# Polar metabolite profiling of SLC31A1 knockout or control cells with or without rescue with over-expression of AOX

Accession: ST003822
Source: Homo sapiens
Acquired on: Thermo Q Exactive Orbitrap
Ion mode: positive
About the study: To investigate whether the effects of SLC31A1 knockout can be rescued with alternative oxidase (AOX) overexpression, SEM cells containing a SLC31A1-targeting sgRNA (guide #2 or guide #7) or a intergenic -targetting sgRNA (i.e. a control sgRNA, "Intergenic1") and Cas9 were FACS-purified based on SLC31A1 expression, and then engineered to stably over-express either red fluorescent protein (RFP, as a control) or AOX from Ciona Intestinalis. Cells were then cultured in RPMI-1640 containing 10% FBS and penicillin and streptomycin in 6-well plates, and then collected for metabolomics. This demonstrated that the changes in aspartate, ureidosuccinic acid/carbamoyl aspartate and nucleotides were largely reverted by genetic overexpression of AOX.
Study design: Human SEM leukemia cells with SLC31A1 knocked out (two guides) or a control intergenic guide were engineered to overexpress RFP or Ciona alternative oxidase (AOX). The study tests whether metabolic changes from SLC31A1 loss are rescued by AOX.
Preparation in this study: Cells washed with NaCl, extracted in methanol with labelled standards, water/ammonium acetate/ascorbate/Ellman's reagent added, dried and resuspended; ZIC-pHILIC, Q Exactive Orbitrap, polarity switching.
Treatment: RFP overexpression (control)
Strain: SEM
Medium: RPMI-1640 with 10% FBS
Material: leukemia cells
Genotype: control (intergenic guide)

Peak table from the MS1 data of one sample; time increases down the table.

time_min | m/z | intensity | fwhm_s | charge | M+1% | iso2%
6.85 | 335.107 | 5.5e4 | 19 | - | - | -
6.85 | 131.060 | 5.4e4 | 6 | - | - | -
6.85 | 154.044 | 3.5e4 | 49 | - | - | -
6.87 | 192.050 | 2.3e5 | 16 | - | - | -
6.87 | 340.112 | 2.0e5 | 16 | - | - | -
6.87 | 182.048 | 2.0e5 | 13 | - | - | -
6.87 | 361.123 | 2.0e5 | 22 | - | - | -
6.87 | 325.063 | 1.9e5 | 31 | - | - | -
6.87 | 272.087 | 1.8e5 | 16 | - | - | -
6.87 | 188.092 | 1.7e5 | 22 | - | - | -
6.87 | 120.061 | 1.6e5 | 25 | - | - | -
6.87 | 289.103 | 1.5e5 | 18 | - | - | -
6.87 | 187.108 | 1.5e5 | 21 | - | - | -
6.87 | 261.144 | 1.3e5 | 21 | - | - | -
6.87 | 305.097 | 1.3e5 | 19 | - | - | -
6.87 | 258.108 | 9.9e4 | 16 | - | - | -
6.87 | 413.081 | 9.7e4 | 18 | - | - | -
6.87 | 357.092 | 9.4e4 | 18 | - | - | -
6.87 | 328.076 | 9.0e4 | 16 | - | - | -
6.87 | 120.030 | 8.2e4 | 48 | - | - | -
6.87 | 579.083 | 7.7e4 | 12 | - | - | -
6.87 | 428.138 | 7.1e4 | 10 | - | - | -
6.87 | 164.092 | 7.0e4 | 13 | - | - | -
6.87 | 273.108 | 6.3e4 | 21 | - | - | -
6.87 | 441.060 | 6.1e4 | 13 | - | - | -
6.87 | 384.084 | 6.0e4 | 22 | - | - | -
6.87 | 540.092 | 5.7e4 | 10 | - | - | -
6.87 | 181.061 | 5.2e4 | 10 | - | - | -
6.87 | 380.117 | 5.1e4 | 7 | - | - | -
6.87 | 405.112 | 4.9e4 | 15 | - | - | -
6.87 | 240.087 | 4.5e4 | 9 | - | - | -
6.87 | 121.040 | 4.2e4 | 9 | - | - | -
6.87 | 318.117 | 3.7e4 | 16 | - | - | -
6.90 | 149.071 | 3.2e5 | 21 | - | - | -
6.90 | 371.052 | 2.1e5 | 19 | - | - | -
6.90 | 433.107 | 1.8e5 | 19 | 1 | 38 | -
6.90 | 216.098 | 1.7e5 | 15 | - | - | -
6.90 | 272.076 | 1.6e5 | 18 | - | - | -
6.90 | 168.085 | 1.6e5 | 22 | - | - | -
6.90 | 306.081 | 1.6e5 | 18 | - | - | -
6.90 | 441.160 | 1.6e5 | 19 | - | - | -
6.90 | 385.086 | 1.4e5 | 19 | - | - | -
6.90 | 341.096 | 1.3e5 | 19 | - | - | -
6.90 | 194.048 | 1.2e5 | 22 | - | - | -
6.90 | 282.083 | 1.2e5 | 15 | - | - | -
6.90 | 299.085 | 1.1e5 | 19 | - | - | -
6.90 | 238.082 | 1.0e5 | 21 | - | - | -
6.90 | 412.143 | 8.3e4 | 37 | - | - | -
6.90 | 424.144 | 7.9e4 | 12 | - | - | -
6.90 | 298.052 | 7.4e4 | 13 | - | - | -
6.90 | 297.107 | 7.3e4 | 30 | - | - | -
6.90 | 396.112 | 7.2e4 | 9 | - | - | -
6.90 | 311.037 | 4.0e4 | 40 | - | - | -
6.92 | 320.077 | 2.8e5 | 10 | - | - | -
6.92 | 274.080 | 2.3e5 | 13 | - | - | -
6.92 | 353.118 | 1.3e5 | 13 | - | - | -
6.92 | 347.107 | 1.3e5 | 12 | - | - | -
6.92 | 217.118 | 1.3e5 | 31 | - | - | -
6.92 | 288.071 | 1.1e5 | 15 | - | - | -
6.92 | 383.101 | 9.5e4 | 24 | - | - | -
6.92 | 510.145 | 7.9e4 | 16 | - | - | -
6.92 | 128.071 | 6.9e4 | 21 | - | - | -
6.92 | 159.113 | 6.7e4 | 27 | - | - | -
6.92 | 538.141 | 6.5e4 | 10 | - | - | -
6.92 | 374.118 | 6.5e4 | 21 | - | - | -
6.92 | 380.090 | 5.6e4 | 34 | - | - | -
6.92 | 162.009 | 5.4e4 | 43 | - | - | -
6.92 | 379.085 | 5.1e4 | 10 | - | - | -
6.92 | 240.070 | 5.0e4 | 9 | - | - | -
6.92 | 172.024 | 5.0e4 | 15 | - | - | -
6.92 | 374.106 | 4.7e4 | 19 | - | - | -
6.95 | 259.092 | 3.4e5 | 24 | - | - | -
6.95 | 199.071 | 1.3e5 | 16 | - | - | -
6.95 | 138.055 | 1.2e5 | 40 | - | - | -
6.95 | 123.097 | 1.2e5 | 12 | - | - | -
6.95 | 215.103 | 7.3e4 | 46 | - | - | -
6.95 | 412.097 | 7.2e4 | 13 | - | - | -
6.95 | 319.081 | 7.1e4 | 7 | - | - | -
6.95 | 357.139 | 6.8e4 | 22 | - | - | -
6.95 | 329.086 | 6.7e4 | 22 | - | - | -
6.95 | 286.092 | 5.5e4 | 9 | - | - | -
6.97 | 116.065 | 3.7e5 | 10 | - | - | -
6.97 | 191.103 | 3.1e5 | 24 | - | - | -
6.97 | 297.068 | 2.9e5 | 22 | - | - | -
6.97 | 116.037 | 2.6e5 | 19 | - | - | -
6.97 | 401.069 | 1.5e5 | 18 | - | - | -
6.97 | 345.080 | 1.5e5 | 78 | - | - | -
6.97 | 388.106 | 1.5e5 | 19 | - | - | -
6.97 | 331.113 | 1.4e5 | 19 | - | - | -
6.97 | 463.088 | 1.1e5 | 24 | - | - | -
6.97 | 339.128 | 1.1e5 | 27 | - | - | -
6.97 | 313.102 | 1.0e5 | 27 | - | - | -
6.97 | 389.122 | 1.0e5 | 34 | - | - | -
6.97 | 409.084 | 9.2e4 | 21 | - | - | -
6.97 | 404.117 | 8.5e4 | 9 | - | - | -
6.97 | 424.107 | 8.0e4 | 18 | - | - | -
6.97 | 426.123 | 7.2e4 | 12 | - | - | -
6.97 | 166.050 | 6.8e4 | 57 | - | - | -
6.97 | 136.062 | 6.4e4 | 22 | - | - | -
6.97 | 333.081 | 6.3e4 | 12 | - | - | -
6.97 | 214.032 | 6.3e4 | 15 | - | - | -
6.97 | 299.075 | 6.1e4 | 16 | - | - | -
6.97 | 434.127 | 5.1e4 | 13 | - | - | -
6.97 | 274.092 | 4.7e4 | 46 | - | - | -
7.00 | 116.067 | 4.1e5 | 6 | - | - | -
7.00 | 156.102 | 4.0e5 | 18 | - | - | -
7.00 | 129.102 | 2.8e5 | 93 | - | - | -
7.00 | 160.133 | 2.3e5 | 16 | - | - | -
7.00 | 277.091 | 1.1e5 | 18 | - | - | -
7.00 | 155.045 | 1.0e5 | 22 | - | - | -
7.00 | 246.145 | 9.0e4 | 22 | - | - | -
7.00 | 228.098 | 8.7e4 | 16 | - | - | -
7.00 | 485.070 | 8.5e4 | 28 | - | - | -
7.00 | 172.116 | 7.7e4 | 156 | - | - | -
7.00 | 212.055 | 6.9e4 | 10 | - | - | -
7.00 | 367.004 | 6.8e4 | 18 | - | - | -
7.00 | 380.154 | 6.8e4 | 12 | - | - | -
7.00 | 413.067 | 6.6e4 | 19 | - | - | -
7.00 | 96.044 | 6.5e4 | 54 | - | - | -
7.00 | 512.160 | 6.5e4 | 9 | - | - | -
7.00 | 326.107 | 5.7e4 | 16 | - | - | -
7.00 | 229.118 | 4.9e4 | 18 | - | - | -
7.02 | 219.019 | 9.2e4 | 15 | - | - | -
7.02 | 304.149 | 6.1e4 | 52 | - | - | -
7.02 | 386.168 | 6.1e4 | 10 | - | - | -
7.05 | 190.107 | 2.7e5 | 61 | - | - | -
7.05 | 165.113 | 2.3e5 | 33 | - | - | -
7.05 | 171.096 | 9.7e4 | 18 | - | - | -
7.05 | 373.074 | 8.0e4 | 24 | - | - | -
7.05 | 391.122 | 6.8e4 | 31 | - | - | -
7.05 | 170.118 | 6.6e4 | 66 | - | - | -
7.05 | 160.097 | 6.3e4 | 27 | - | - | -
7.05 | 420.318 | 6.2e4 | 144 | - | - | -
7.05 | 344.057 | 6.2e4 | 54 | - | - | -
7.05 | 369.091 | 6.0e4 | 22 | - | - | -
7.05 | 358.367 | 5.9e4 | 15 | - | - | -
7.05 | 136.039 | 4.8e4 | 15 | - | - | -
7.05 | 482.149 | 4.7e4 | 15 | - | - | -
7.07 | 157.097 | 3.8e5 | 16 | - | - | -
7.07 | 209.044 | 1.9e5 | 27 | - | - | -
7.07 | 183.029 | 1.8e5 | 21 | - | - | -
7.07 | 154.050 | 1.3e5 | 36 | - | - | -
7.07 | 208.075 | 1.3e5 | 16 | - | - | -
7.07 | 279.058 | 1.1e5 | 40 | - | - | -
7.07 | 211.071 | 1.1e5 | 34 | - | - | -
7.07 | 149.044 | 7.9e4 | 24 | - | - | -
7.07 | 372.139 | 7.9e4 | 12 | - | - | -
7.07 | 361.075 | 7.7e4 | 19 | - | - | -
7.07 | 490.155 | 7.3e4 | 13 | - | - | -
7.07 | 327.070 | 6.4e4 | 43 | - | - | -
7.07 | 420.148 | 6.3e4 | 9 | - | - | -
7.07 | 114.055 | 6.1e4 | 52 | - | - | -
7.07 | 124.021 | 5.1e4 | 13 | - | - | -
7.07 | 228.232 | 3.9e4 | 12 | - | - | -
7.10 | 141.018 | 1.6e5 | 24 | - | - | -
7.10 | 113.023 | 1.1e5 | 24 | - | - | -
7.10 | 648.191 | 1.1e5 | 10 | - | - | -
7.10 | 163.111 | 8.2e4 | 12 | - | - | -
7.10 | 344.096 | 7.6e4 | 63 | - | - | -
7.10 | 244.093 | 7.1e4 | 48 | - | - | -
7.10 | 87.044 | 4.2e4 | 7 | - | - | -
7.12 | 230.186 | 4.1e5 | 24 | - | - | -
7.12 | 390.119 | 3.9e5 | 31 | - | - | -
7.12 | 286.061 | 1.4e5 | 22 | - | - | -
7.12 | 173.044 | 1.1e5 | 24 | - | - | -
7.12 | 116.084 | 9.3e4 | 19 | - | - | -
7.12 | 121.087 | 8.2e4 | 6 | - | - | -
7.12 | 111.092 | 7.1e4 | 81 | - | - | -
7.12 | 262.963 | 6.8e4 | 19 | - | - | -
7.12 | 376.093 | 6.5e4 | 24 | - | - | -
7.12 | 326.084 | 5.9e4 | 18 | - | - | -
7.12 | 207.124 | 5.7e4 | 48 | - | - | -
7.15 | 321.128 | 4.0e5 | 22 | 1 | 17 | -
7.15 | 308.133 | 2.5e5 | 40 | - | - | -
7.15 | 247.166 | 1.4e5 | 169 | - | - | -
7.15 | 499.067 | 9.8e4 | 21 | - | - | -
7.15 | 462.160 | 8.9e4 | 22 | - | - | -
7.15 | 175.071 | 7.2e4 | 39 | - | - | -
7.15 | 146.118 | 4.7e4 | 9 | - | - | -
7.15 | 225.087 | 3.9e4 | 16 | - | - | -
7.17 | 241.155 | 2.7e5 | 22 | - | - | -
7.17 | 279.071 | 1.6e5 | 81 | - | - | -
7.17 | 555.110 | 1.5e5 | 19 | - | - | -
7.17 | 296.131 | 1.4e5 | 100 | - | - | -
7.17 | 399.069 | 9.5e4 | 16 | - | - | -
7.17 | 235.100 | 8.3e4 | 58 | - | - | -
7.17 | 271.062 | 5.1e4 | 16 | - | - | -
7.19 | 124.087 | 3.5e5 | 9 | - | - | -
7.19 | 367.048 | 2.0e5 | 40 | - | - | -
7.19 | 263.061 | 1.5e5 | 24 | - | - | -
7.19 | 234.077 | 1.1e5 | 41 | - | - | -
7.19 | 533.131 | 9.6e4 | 18 | - | - | -
7.19 | 366.051 | 6.4e4 | 21 | - | - | -
7.19 | 130.061 | 5.1e4 | 22 | - | - | -
7.19 | 496.147 | 4.3e4 | 10 | - | - | -
7.22 | 222.116 | 2.2e5 | 58 | - | - | -
7.22 | 289.072 | 1.5e5 | 25 | - | - | -
7.22 | 159.186 | 6.4e4 | 18 | - | - | -
7.22 | 268.129 | 5.9e4 | 29 | - | - | -
7.22 | 703.006 | 5.4e4 | 10 | - | - | -
7.22 | 260.124 | 3.6e4 | 9 | - | - | -
7.24 | 389.031 | 1.0e5 | 31 | - | - | -
7.24 | 301.031 | 1.0e5 | 25 | - | - | -
7.24 | 377.087 | 7.5e4 | 16 | - | - | -
7.24 | 120.061 | 7.4e4 | 70 | - | - | -
7.24 | 231.189 | 6.3e4 | 13 | - | - | -
7.24 | 547.127 | 6.2e4 | 7 | - | - | -
7.24 | 429.095 | 5.8e4 | 21 | - | - | -
7.24 | 131.082 | 5.6e4 | 27 | - | - | -
7.24 | 466.154 | 5.1e4 | 13 | - | - | -
7.27 | 187.071 | 3.6e5 | 44 | 1 | 10 | -
7.27 | 197.045 | 3.5e5 | 22 | - | - | -
7.27 | 347.096 | 2.9e5 | 72 | 1 | 18 | -
7.27 | 119.049 | 2.6e5 | 15 | - | - | -
7.27 | 116.067 | 1.7e5 | 20 | - | - | -
7.27 | 144.096 | 1.4e5 | 12 | - | - | -
7.27 | 189.123 | 1.4e5 | 15 | - | - | -
7.27 | 349.087 | 1.3e5 | 38 | - | - | -
7.27 | 118.065 | 1.1e5 | 12 | - | - | -
7.27 | 155.034 | 9.5e4 | 37 | - | - | -
7.27 | 129.092 | 8.1e4 | 12 | - | - | -
7.27 | 170.045 | 6.5e4 | 70 | - | - | -
7.27 | 223.108 | 6.3e4 | 9 | - | - | -
7.27 | 179.034 | 5.3e4 | 22 | - | - | -
7.27 | 460.203 | 5.1e4 | 39 | - | - | -
7.27 | 224.039 | 4.6e4 | 29 | - | - | -
7.29 | 156.074 | 3.9e5 | 12 | - | - | -
7.29 | 257.090 | 3.7e5 | 18 | - | - | -
7.29 | 333.128 | 3.0e5 | 78 | - | - | -
7.29 | 147.044 | 2.4e5 | 15 | - | - | -
7.29 | 152.047 | 1.5e5 | 145 | - | - | -
7.29 | 150.102 | 9.7e4 | 16 | - | - | -
7.29 | 380.090 | 9.2e4 | 47 | - | - | -
7.29 | 233.135 | 8.4e4 | 10 | - | - | -
7.29 | 164.067 | 7.4e4 | 45 | - | - | -
7.29 | 229.199 | 6.6e4 | 45 | - | - | -
7.29 | 419.075 | 4.5e4 | 27 | - | - | -
7.29 | 369.078 | 4.2e4 | 35 | - | - | -
7.29 | 452.321 | 4.1e4 | 13 | - | - | -
7.32 | 428.092 | 2.6e5 | 19 | - | - | -
7.32 | 123.079 | 2.1e5 | 21 | - | - | -
7.32 | 399.144 | 4.4e4 | 6 | - | - | -
7.32 | 75.055 | 4.2e4 | 18 | - | - | -
7.34 | 190.035 | 3.0e5 | 69 | - | - | -
7.34 | 153.066 | 1.4e5 | 23 | - | - | -
7.34 | 148.087 | 1.1e5 | 21 | - | - | -
7.34 | 318.117 | 8.3e4 | 51 | - | - | -
7.34 | 203.055 | 6.0e4 | 20 | - | - | -
7.34 | 348.139 | 5.5e4 | 20 | - | - | -
7.34 | 486.107 | 5.4e4 | 21 | - | - | -
7.34 | 157.134 | 4.6e4 | 13 | - | - | -
7.34 | 498.083 | 4.0e4 | 14 | - | - | -
7.37 | 225.072 | 4.1e5 | 50 | - | - | -
7.37 | 164.055 | 3.3e5 | 70 | - | - | -
7.37 | 201.051 | 2.2e5 | 24 | - | - | -
7.37 | 256.082 | 1.9e5 | 20 | - | - | -
7.37 | 327.102 | 1.6e5 | 44 | - | - | -
7.37 | 786.158 | 1.5e5 | 14 | 1 | 35 | -
7.37 | 379.086 | 8.0e4 | 29 | - | - | -
7.37 | 319.076 | 8.0e4 | 24 | - | - | -
7.37 | 256.203 | 7.7e4 | 10 | - | - | -
7.37 | 205.118 | 5.6e4 | 14 | - | - | -
7.37 | 138.091 | 5.3e4 | 32 | - | - | -
7.39 | 128.071 | 2.7e5 | 17 | - | - | -
7.39 | 122.081 | 1.7e5 | 15 | - | - | -
7.39 | 168.069 | 7.1e4 | 79 | - | - | -
7.39 | 166.086 | 3.7e4 | 9 | - | - | -
7.47 | 191.102 | 2.0e5 | 33 | - | - | -
7.47 | 233.113 | 1.7e5 | 30 | - | - | -
7.47 | 229.155 | 9.3e4 | 20 | - | - | -
7.47 | 246.001 | 6.6e4 | 29 | - | - | -
7.47 | 567.100 | 4.6e4 | 14 | - | - | -
7.47 | 334.132 | 3.7e4 | 9 | - | - | -
7.49 | 130.159 | 2.1e5 | 63 | - | - | -
7.49 | 303.118 | 1.6e5 | 20 | - | - | -
7.49 | 390.102 | 1.6e5 | 58 | - | - | -
7.49 | 332.144 | 1.2e5 | 72 | - | - | -
7.49 | 116.067 | 9.7e4 | 14 | - | - | -
7.49 | 318.079 | 6.6e4 | 35 | - | - | -
7.49 | 286.054 | 5.8e4 | 18 | - | - | -
7.49 | 385.086 | 5.4e4 | 23 | - | - | -
7.49 | 159.186 | 5.0e4 | 9 | - | - | -
7.49 | 202.180 | 4.4e4 | 33 | - | - | -
7.52 | 89.034 | 9.8e4 | 18 | - | - | -
7.52 | 230.140 | 9.7e4 | 118 | - | - | -
7.52 | 322.102 | 8.2e4 | 32 | - | - | -
7.52 | 329.047 | 6.2e4 | 11 | - | - | -
7.52 | 218.085 | 4.9e4 | 17 | - | - | -
7.52 | 466.154 | 4.8e4 | 24 | - | - | -
7.52 | 580.067 | 4.4e4 | 9 | - | - | -
7.52 | 123.040 | 3.2e4 | 11 | - | - | -
7.55 | 285.071 | 1.5e5 | 69 | - | - | -
7.55 | 302.086 | 1.1e5 | 72 | - | - | -
7.55 | 177.160 | 8.1e4 | 23 | - | - | -
7.55 | 209.059 | 6.6e4 | 9 | - | - | -
7.55 | 273.108 | 5.1e4 | 17 | - | - | -
7.55 | 295.113 | 3.9e4 | 18 | - | - | -
7.57 | 194.118 | 1.6e5 | 186 | - | - | -
7.57 | 291.118 | 6.8e4 | 30 | - | - | -
7.57 | 180.087 | 3.6e4 | 23 | - | - | -
7.60 | 170.129 | 1.9e5 | 27 | - | - | -
7.60 | 261.108 | 1.6e5 | 55 | - | - | -
7.60 | 195.038 | 9.8e4 | 14 | - | - | -
7.60 | 288.119 | 6.8e4 | 15 | - | - | -
7.60 | 218.114 | 6.0e4 | 12 | - | - | -
7.60 | 383.101 | 4.8e4 | 15 | - | - | -
7.60 | 135.076 | 4.6e4 | 15 | - | - | -
7.60 | 513.146 | 4.4e4 | 20 | - | - | -
7.60 | 317.085 | 3.9e4 | 14 | - | - | -
7.62 | 206.066 | 1.8e5 | 58 | - | - | -
7.62 | 255.109 | 7.8e4 | 20 | - | - | -
7.62 | 275.100 | 3.7e4 | 9 | - | - | -
7.65 | 385.073 | 8.6e4 | 54 | - | - | -
7.65 | 482.149 | 4.6e4 | 24 | - | - | -
7.67 | 318.128 | 1.7e5 | 14 | - | - | -
7.67 | 447.112 | 1.2e5 | 32 | - | - | -
7.67 | 367.016 | 8.6e4 | 9 | - | - | -
7.67 | 144.102 | 7.9e4 | 18 | - | - | -
7.67 | 212.055 | 5.9e4 | 24 | - | - | -
7.67 | 279.090 | 3.8e4 | 15 | - | - | -
7.67 | 241.082 | 3.7e4 | 14 | - | - | -
7.70 | 351.042 | 4.0e5 | 11 | 1 | 16 | -
7.70 | 246.097 | 2.7e5 | 29 | - | - | -
7.70 | 448.118 | 7.5e4 | 12 | - | - | -
7.70 | 510.145 | 6.8e4 | 33 | - | - | -
7.70 | 512.160 | 6.3e4 | 29 | - | - | -
7.70 | 379.097 | 5.2e4 | 14 | - | - | -
7.70 | 413.067 | 4.9e4 | 24 | - | - | -
7.72 | 168.066 | 1.3e5 | 48 | - | - | -
7.72 | 346.086 | 8.0e4 | 18 | - | - | -
7.72 | 75.055 | 4.7e4 | 10 | - | - | -
7.75 | 168.077 | 2.8e5 | 20 | - | - | -
7.75 | 391.086 | 2.5e5 | 21 | 1 | 20 | -
7.75 | 316.063 | 1.1e5 | 49 | - | - | -
7.75 | 385.134 | 1.1e5 | 15 | - | - | -
7.75 | 250.988 | 8.1e4 | 93 | - | - | -
7.75 | 361.074 | 6.2e4 | 30 | - | - | -
7.75 | 303.069 | 6.0e4 | 30 | - | - | -
7.77 | 173.092 | 3.6e5 | 22 | - | - | -
7.77 | 158.092 | 2.0e5 | 24 | - | - | -
7.77 | 292.083 | 9.3e4 | 12 | - | - | -
7.77 | 209.003 | 6.8e4 | 17 | - | - | -
7.77 | 315.070 | 4.7e4 | 18 | - | - | -
7.77 | 186.087 | 4.5e4 | 14 | - | - | -
7.77 | 96.044 | 4.4e4 | 9 | - | - | -
7.77 | 285.108 | 4.3e4 | 14 | - | - | -
7.80 | 415.083 | 1.3e5 | 30 | - | - | -
7.80 | 243.097 | 1.1e5 | 39 | - | - | -
7.80 | 435.063 | 7.1e4 | 6 | - | - | -
7.80 | 306.074 | 6.8e4 | 8 | - | - | -
7.80 | 301.102 | 3.9e4 | 12 | - | - | -
7.82 | 359.038 | 2.6e5 | 9 | - | - | -
7.82 | 323.079 | 6.7e4 | 63 | - | - | -
7.82 | 301.066 | 6.6e4 | 9 | - | - | -
7.82 | 294.118 | 5.5e4 | 22 | - | - | -
7.85 | 244.129 | 1.5e5 | 18 | - | - | -
7.85 | 273.119 | 1.2e5 | 43 | - | - | -
7.85 | 528.101 | 1.2e5 | 19 | - | - | -
7.85 | 434.079 | 9.1e4 | 12 | - | - | -
7.85 | 144.138 | 7.4e4 | 73 | - | - | -
7.85 | 253.111 | 7.2e4 | 38 | - | - | -
7.87 | 163.071 | 3.4e5 | 12 | - | - | -
7.87 | 192.037 | 1.9e5 | 21 | - | - | -
7.87 | 320.108 | 1.5e5 | 60 | - | - | -
7.87 | 213.124 | 1.4e5 | 19 | - | - | -
7.87 | 304.085 | 1.2e5 | 25 | - | - | -
7.87 | 221.065 | 1.1e5 | 19 | - | - | -
7.87 | 374.118 | 8.4e4 | 34 | - | - | -
7.87 | 151.029 | 8.0e4 | 6 | - | - | -
7.87 | 394.105 | 7.3e4 | 7 | - | - | -
7.87 | 200.103 | 7.3e4 | 63 | - | - | -
7.87 | 350.107 | 6.5e4 | 21 | - | - | -
7.87 | 130.086 | 6.4e4 | 9 | - | - | -
7.87 | 370.133 | 5.8e4 | 45 | - | - | -
7.90 | 149.027 | 3.3e5 | 13 | - | - | -
7.90 | 331.043 | 2.3e5 | 13 | - | - | -
7.90 | 178.123 | 1.2e5 | 34 | - | - | -
7.90 | 192.034 | 1.1e5 | 16 | - | - | -
7.90 | 384.091 | 8.5e4 | 10 | - | - | -
7.90 | 120.070 | 6.7e4 | 13 | - | - | -
7.90 | 415.097 | 6.5e4 | 30 | - | - | -
7.90 | 308.097 | 6.1e4 | 21 | - | - | -
7.90 | 157.050 | 5.7e4 | 19 | - | - | -
7.90 | 168.085 | 5.2e4 | 10 | - | - | -
7.92 | 216.050 | 3.4e5 | 13 | - | - | -
7.92 | 385.127 | 2.8e5 | 15 | - | - | -
7.92 | 196.060 | 2.7e5 | 27 | - | - | -
7.92 | 233.085 | 1.8e5 | 34 | - | - | -
7.92 | 500.105 | 1.6e5 | 12 | - | - | -
7.92 | 272.088 | 1.1e5 | 42 | - | - | -
7.92 | 333.059 | 9.8e4 | 10 | - | - | -
7.92 | 198.040 | 9.7e4 | 7 | - | - | -
7.92 | 316.101 | 7.5e4 | 109 | - | - | -
7.92 | 177.066 | 5.8e4 | 22 | - | - | -
7.92 | 477.080 | 4.7e4 | 13 | - | - | -
7.95 | 250.111 | 3.8e5 | 33 | - | - | -
7.95 | 319.004 | 3.3e5 | 15 | - | - | -
7.95 | 363.091 | 3.1e5 | 18 | - | - | -
7.95 | 354.083 | 3.1e5 | 13 | - | - | -
7.95 | 298.093 | 3.0e5 | 12 | - | - | -
